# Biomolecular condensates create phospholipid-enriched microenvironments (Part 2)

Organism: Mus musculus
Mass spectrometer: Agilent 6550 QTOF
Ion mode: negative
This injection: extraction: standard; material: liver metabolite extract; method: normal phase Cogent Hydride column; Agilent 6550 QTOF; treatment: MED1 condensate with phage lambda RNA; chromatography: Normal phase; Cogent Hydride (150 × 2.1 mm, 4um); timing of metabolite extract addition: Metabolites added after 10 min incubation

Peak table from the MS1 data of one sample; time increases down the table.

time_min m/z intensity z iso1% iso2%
1.00 557.016 1.6e4 - - -
1.00 701.022 1.6e4 - - -
1.00 527.012 1.6e4 - - -
1.00 673.019 1.6e4 - - -
1.00 669.026 1.6e4 - - -
1.00 571.016 1.6e4 - - -
1.00 355.003 1.6e4 - - -
1.00 641.018 1.6e4 - - -
1.00 439.009 1.6e4 - - -
1.00 709.025 1.6e4 - - -
1.00 733.025 1.6e4 - - -
1.00 633.020 1.6e4 - - -
1.00 565.015 1.6e4 - - -
1.00 447.008 1.6e4 - - -
1.00 611.016 1.5e4 - - -
1.00 707.025 1.5e4 - - -
1.00 675.023 1.5e4 - - -
1.00 759.026 1.5e4 - - -
1.00 323.005 1.5e4 - - -
1.00 725.023 1.5e4 - - -
1.00 727.023 1.5e4 - - -
1.00 755.024 1.5e4 - - -
1.00 659.022 1.5e4 - - -
1.00 705.021 1.5e4 - - -
1.00 553.012 1.5e4 - - -
1.00 469.010 1.5e4 - - -
1.00 809.030 1.5e4 - - -
1.00 539.016 1.5e4 - - -
1.00 723.024 1.5e4 - - -
1.00 731.022 1.5e4 - - -
1.00 603.015 1.5e4 - - -
1.00 721.025 1.4e4 - - -
1.00 465.010 1.4e4 - - -
1.00 665.021 1.4e4 - - -
1.00 639.021 1.4e4 - - -
1.00 739.026 1.4e4 - - -
1.00 319.000 1.4e4 - - -
1.00 803.031 1.4e4 - - -
1.00 384.012 1.4e4 - - -
1.00 799.029 1.4e4 - - -
1.00 671.024 1.4e4 - - -
1.00 729.024 1.4e4 - - -
1.00 763.025 1.4e4 - - -
1.00 647.020 1.4e4 - - -
1.00 845.031 1.4e4 - - -
1.00 761.026 1.4e4 - - -
1.00 795.027 1.4e4 - - -
1.00 706.027 1.4e4 - - -
1.00 777.028 1.4e4 - - -
1.00 793.027 1.3e4 - - -
1.00 757.028 1.3e4 - - -
1.00 771.029 1.3e4 - - -
1.00 805.030 1.3e4 - - -
1.00 612.023 1.3e4 - - -
1.00 767.026 1.3e4 - - -
1.00 668.025 1.3e4 - - -
1.00 743.025 1.3e4 - - -
1.00 821.031 1.3e4 - - -
1.00 833.029 1.3e4 - - -
1.00 749.023 1.3e4 - - -
1.00 744.028 1.3e4 - - -
1.00 807.029 1.3e4 - - -
1.00 747.025 1.3e4 - - -
1.00 819.027 1.3e4 - - -
1.00 726.031 1.3e4 - - -
1.00 700.027 1.3e4 - - -
1.00 811.030 1.2e4 - - -
1.00 829.030 1.2e4 - - -
1.00 851.029 1.2e4 - - -
1.00 762.029 1.2e4 - - -
1.00 712.027 1.2e4 - - -
1.02 417.006 3.2e4 - - -
1.02 259.001 3.1e4 - - -
1.02 165.020 2.9e4 - - -
1.02 352.995 2.8e4 - - -
1.02 385.001 2.8e4 - - -
1.02 335.001 2.7e4 - - -
1.02 176.999 2.7e4 - - -
1.02 200.004 2.6e4 - - -
1.02 435.001 2.5e4 - - -
1.02 367.006 2.4e4 - - -
1.02 491.003 2.4e4 - - -
1.02 92.996 2.3e4 - - -
1.02 136.007 2.2e4 - - -
1.02 483.152 2.1e4 - - -
1.02 423.008 2.1e4 - - -
1.02 455.009 2.1e4 - - -
1.02 513.014 2.0e4 - - -
1.02 204.993 2.0e4 - - -
1.02 627.020 2.0e4 - - -
1.02 479.010 1.9e4 - - -
1.02 399.009 1.9e4 - - -
1.02 687.018 1.8e4 1 71 -
1.02 569.015 1.8e4 - - -
1.02 651.021 1.8e4 - - -
1.02 607.019 1.8e4 - - -
1.02 545.016 1.8e4 - - -
1.02 381.006 1.7e4 - - -
1.02 619.018 1.7e4 - - -
1.02 397.007 1.7e4 - - -
1.02 625.019 1.7e4 - - -
1.02 431.010 1.7e4 - - -
1.02 535.008 1.7e4 - - -
1.02 493.013 1.7e4 - - -
1.02 411.013 1.7e4 - - -
1.02 297.005 1.6e4 - - -
1.02 501.013 1.6e4 - - -
1.02 461.014 1.6e4 - - -
1.02 543.016 1.6e4 - - -
1.02 589.019 1.6e4 - - -
1.02 657.024 1.6e4 - - -
1.02 579.015 1.6e4 - - -
1.02 609.017 1.6e4 - - -
1.02 401.009 1.6e4 - - -
1.02 495.013 1.6e4 - - -
1.02 497.012 1.6e4 - - -
1.02 475.013 1.6e4 - - -
1.02 313.001 1.6e4 - - -
1.02 357.006 1.6e4 - - -
1.02 483.013 1.6e4 - - -
1.02 577.017 1.6e4 - - -
1.02 429.008 1.6e4 - - -
1.02 503.010 1.5e4 - - -
1.02 597.017 1.5e4 - - -
1.02 433.010 1.5e4 - - -
1.02 653.022 1.5e4 - - -
1.02 598.021 1.5e4 - - -
1.02 471.007 1.5e4 - - -
1.02 737.023 1.5e4 - - -
1.02 533.016 1.5e4 - - -
1.02 735.027 1.5e4 - - -
1.02 195.032 1.4e4 - - -
1.02 711.022 1.4e4 - - -
1.02 751.025 1.4e4 - - -
1.02 682.027 1.4e4 - - -
1.02 515.014 1.4e4 - - -
1.02 507.015 1.4e4 - - -
1.02 621.019 1.4e4 - - -
1.02 769.025 1.4e4 - - -
1.02 521.014 1.4e4 - - -
1.02 365.007 1.4e4 - - -
1.02 791.030 1.4e4 - - -
1.02 773.027 1.4e4 - - -
1.02 445.006 1.4e4 - - -
1.02 789.029 1.4e4 - - -
1.02 489.011 1.4e4 - - -
1.02 516.018 1.4e4 - - -
1.02 348.000 1.4e4 - - -
1.02 775.027 1.3e4 - - -
1.02 815.029 1.3e4 - - -
1.02 823.031 1.3e4 - - -
1.02 703.023 1.3e4 - - -
1.02 785.031 1.3e4 - - -
1.02 580.020 1.3e4 - - -
1.02 717.021 1.3e4 - - -
1.02 632.024 1.3e4 - - -
1.02 594.021 1.3e4 - - -
1.02 518.016 1.3e4 - - -
1.02 466.015 1.3e4 - - -
1.02 548.019 1.3e4 - - -
1.02 732.029 1.3e4 - - -
1.02 813.028 1.3e4 - - -
1.02 488.017 1.3e4 - - -
1.02 538.018 1.3e4 - - -
1.02 808.033 1.3e4 - - -
1.02 630.022 1.3e4 - - -
1.02 753.027 1.3e4 - - -
1.02 600.021 1.3e4 - - -
1.02 730.029 1.3e4 - - -
1.02 724.028 1.3e4 - - -
1.02 650.027 1.3e4 - - -
1.02 710.026 1.2e4 - - -
1.02 869.034 1.2e4 - - -
1.02 434.013 1.2e4 - - -
1.02 530.019 1.2e4 - - -
1.02 310.001 1.2e4 - - -
1.02 648.023 1.2e4 - - -
1.02 676.029 1.2e4 - - -
1.02 764.031 1.2e4 - - -
1.04 397.071 4.1e4 - - -
1.04 270.984 3.3e4 - - -
1.04 302.995 2.5e4 - - -
1.04 238.980 2.2e4 - - -
1.04 142.994 2.1e4 - - -
1.04 154.064 2.0e4 - - -
1.04 209.010 1.9e4 - - -
1.04 255.089 1.9e4 - - -
1.04 658.037 1.8e4 - - -
1.04 363.009 1.7e4 - - -
1.04 190.998 1.6e4 - - -
1.04 662.034 1.6e4 - - -
1.04 765.027 1.4e4 - - -
1.04 292.007 1.4e4 - - -
1.04 213.043 1.4e4 - - -
1.04 289.004 1.4e4 - - -
1.04 424.012 1.3e4 - - -
1.04 652.027 1.2e4 - - -
1.04 680.026 1.2e4 - - -
1.04 556.019 1.2e4 - - -
1.04 779.027 1.2e4 - - -
1.05 155.002 4.5e4 - - -
1.05 218.988 4.3e4 - - -
1.05 80.917 3.8e4 - - -
1.05 241.073 3.1e4 - - -
1.05 285.002 2.4e4 - - -
1.05 157.956 2.4e4 - - -
1.05 443.920 2.2e4 - - -
1.05 690.015 2.1e4 - - -
1.05 238.984 2.0e4 - - -
1.05 374.050 2.0e4 - - -
1.05 196.986 1.5e4 - - -
1.05 443.011 1.3e4 - - -
1.07 403.066 4.5e4 - - -
1.07 361.996 4.1e4 - - -
1.07 78.919 3.6e4 - - -
1.07 117.929 3.4e4 - - -
1.07 405.019 3.4e4 - - -
1.07 235.954 3.3e4 - - -
1.07 389.013 1.7e4 - - -
1.07 202.998 1.7e4 - - -
1.07 195.906 1.7e4 - - -
1.07 199.027 1.6e4 - - -
1.07 656.033 1.6e4 - - -
1.07 607.131 1.6e4 - - -
1.07 312.010 1.5e4 - - -
1.07 360.001 1.5e4 - - -
1.07 499.102 1.5e4 - - -
1.07 159.940 1.4e4 - - -
1.07 560.228 1.4e4 - - -
1.07 374.010 1.4e4 - - -
1.07 400.015 1.4e4 - - -
1.07 114.935 1.4e4 - - -
1.07 619.277 1.3e4 - - -
1.07 602.024 1.2e4 - - -
1.09 138.985 4.4e4 - - -
1.09 501.179 3.7e4 - - -
1.09 140.986 3.4e4 - - -
1.09 515.195 2.8e4 - - -
1.09 309.102 2.5e4 - - -
1.09 288.929 2.5e4 - - -
1.09 349.096 2.3e4 - - -
1.09 343.003 2.2e4 - - -
1.09 419.078 2.0e4 - - -
1.09 463.100 1.8e4 - - -
1.09 605.261 1.6e4 - - -
1.09 406.021 1.5e4 - - -
1.09 361.012 1.4e4 - - -
1.09 567.298 1.4e4 - - -
1.09 350.011 1.4e4 - - -
1.10 189.003 4.2e4 - - -
1.10 696.024 2.6e4 1 61 73
1.10 329.034 2.6e4 - - -
1.10 363.181 2.4e4 - - -
1.10 231.995 2.2e4 - - -
1.10 857.270 2.1e4 - - -
1.10 1036.006 1.8e4 - - -
1.10 232.983 1.6e4 - - -
1.12 117.019 4.1e4 - - -
1.12 94.995 3.3e4 - - -
1.12 234.997 2.1e4 - - -
1.12 433.069 2.1e4 - - -
1.12 828.317 2.1e4 - - -
1.12 361.202 1.6e4 - - -
1.12 674.032 1.5e4 - - -
1.12 275.005 1.4e4 - - -
1.12 416.007 1.4e4 - - -
1.12 670.030 1.3e4 - - -
1.12 694.028 1.3e4 - - -
1.14 865.501 3.4e4 1 60 -
1.14 89.025 3.2e4 - - -
1.14 649.070 1.5e4 - - -
1.14 223.025 1.4e4 - - -
1.14 327.032 1.3e4 - - -
1.14 817.029 1.2e4 - - -
1.15 135.971 2.0e4 - - -
1.15 216.983 1.8e4 - - -
1.15 313.065 1.6e4 - - -
1.15 340.043 1.5e4 - - -
1.15 161.010 1.5e4 - - -
1.15 847.033 1.3e4 - - -
1.15 857.031 1.2e4 - - -
1.15 841.031 1.1e4 - - -
1.17 200.992 2.6e4 - - -
1.17 122.976 2.3e4 - - -
1.17 234.005 1.9e4 - - -
1.17 126.905 1.9e4 - - -
1.17 270.002 1.6e4 - - -
1.17 699.020 1.6e4 - - -
1.17 725.015 1.3e4 - - -
1.17 375.008 1.1e4 - - -
1.19 422.229 2.9e4 - - -
1.19 339.011 1.6e4 - - -
1.19 268.012 1.2e4 - - -
1.19 849.030 1.1e4 - - -
1.20 508.047 2.1e4 - - -
1.20 348.015 1.9e4 - - -
1.20 373.083 1.9e4 - - -
1.20 309.169 1.6e4 - - -
1.20 174.041 1.5e4 - - -
1.20 229.000 1.4e4 - - -
1.20 635.031 1.3e4 - - -
1.20 771.027 1.3e4 - - -
1.20 835.033 1.3e4 - - -
1.20 825.028 1.2e4 - - -
1.20 831.028 1.2e4 - - -
1.20 630.022 1.1e4 - - -
1.20 869.030 1.1e4 - - -
1.22 435.083 3.8e4 - - -
1.22 217.021 3.4e4 - - -
1.22 216.027 3.3e4 - - -
1.22 317.039 3.2e4 - - -
1.22 218.079 3.1e4 - - -
1.22 431.088 2.8e4 - - -
1.22 416.088 2.1e4 - - -
1.22 183.003 2.0e4 - - -
1.22 790.379 1.9e4 - - -
1.22 268.996 1.7e4 - - -
1.22 391.093 1.5e4 - - -
1.22 196.999 1.5e4 - - -
1.22 799.130 1.4e4 - - -
1.22 272.002 1.4e4 - - -
1.22 367.008 1.4e4 - - -
1.22 351.047 1.4e4 - - -
1.22 254.007 1.3e4 - - -
1.22 416.016 1.3e4 - - -
1.22 797.028 1.3e4 - - -
1.22 865.032 1.3e4 - - -
1.22 325.003 1.2e4 - - -
1.22 795.026 1.2e4 - - -
1.22 785.028 1.2e4 - - -
1.22 487.237 1.2e4 - - -
1.22 384.014 1.2e4 - - -
1.22 138.892 1.1e4 - - -
1.22 654.024 1.1e4 - - -
1.22 279.012 1.1e4 - - -
1.24 132.954 4.5e4 - - -
1.24 328.170 2.6e4 - - -
1.24 173.057 2.3e4 - - -
1.24 375.982 1.9e4 - - -
1.24 236.105 1.7e4 - - -
1.24 351.011 1.7e4 - - -
1.24 330.162 1.6e4 - - -
1.24 247.997 1.6e4 - - -
1.24 331.152 1.6e4 - - -
1.24 393.999 1.5e4 - - -
1.24 222.950 1.4e4 - - -
1.24 667.017 1.4e4 - - -
1.24 725.022 1.4e4 - - -
1.24 801.027 1.3e4 - - -
1.24 827.029 1.3e4 - - -
1.24 439.012 1.2e4 - - -
1.24 735.024 1.2e4 - - -
1.24 773.026 1.2e4 - - -
1.24 791.028 1.2e4 - - -
1.24 484.013 1.2e4 - - -
1.24 799.029 1.1e4 - - -
1.24 638.026 1.1e4 - - -
1.24 843.030 1.1e4 - - -
1.24 222.985 1.1e4 - - -
1.25 641.598 1.5e4 - - -
1.25 627.582 1.5e4 - - -
1.25 655.614 1.5e4 - - -
1.25 755.024 1.3e4 - - -
1.25 767.025 1.2e4 - - -
1.27 585.536 1.8e4 - - -
1.27 599.552 1.7e4 - - -
1.27 571.521 1.7e4 - - -
1.27 142.994 1.2e4 - - -
1.27 805.027 1.1e4 - - -
1.29 809.564 3.4e4 1 62 -
1.29 742.332 3.2e4 - - -
1.29 935.311 3.2e4 1 66 59
1.29 580.214 3.1e4 - - -
1.29 758.323 2.6e4 - - -
1.29 746.287 2.5e4 - - -
1.29 132.923 2.4e4 - - -
1.29 718.259 2.3e4 - - -
1.29 654.247 2.0e4 - - -
1.29 682.278 2.0e4 - - -
1.29 774.318 1.8e4 - - -
1.29 626.216 1.5e4 - - -
1.29 859.030 1.1e4 - - -
1.30 702.263 3.8e4 - - -
1.30 730.294 3.7e4 - - -
1.30 100.934 3.2e4 - - -
1.30 630.207 2.3e4 - - -
1.30 407.008 1.5e4 - - -
1.30 690.230 1.4e4 - - -
1.30 931.036 1.4e4 - - -
1.30 725.009 1.3e4 - - -
1.30 302.012 1.3e4 - - -
1.30 845.028 1.2e4 - - -
1.30 240.975 1.2e4 - - -
1.30 915.036 1.1e4 - - -
1.30 241.009 1.0e4 - - -
1.32 621.305 4.2e4 1 53 58
1.32 495.303 2.5e4 - - -
1.32 324.999 1.5e4 - - -
1.32 635.018 1.3e4 - - -
1.32 282.980 1.1e4 - - -
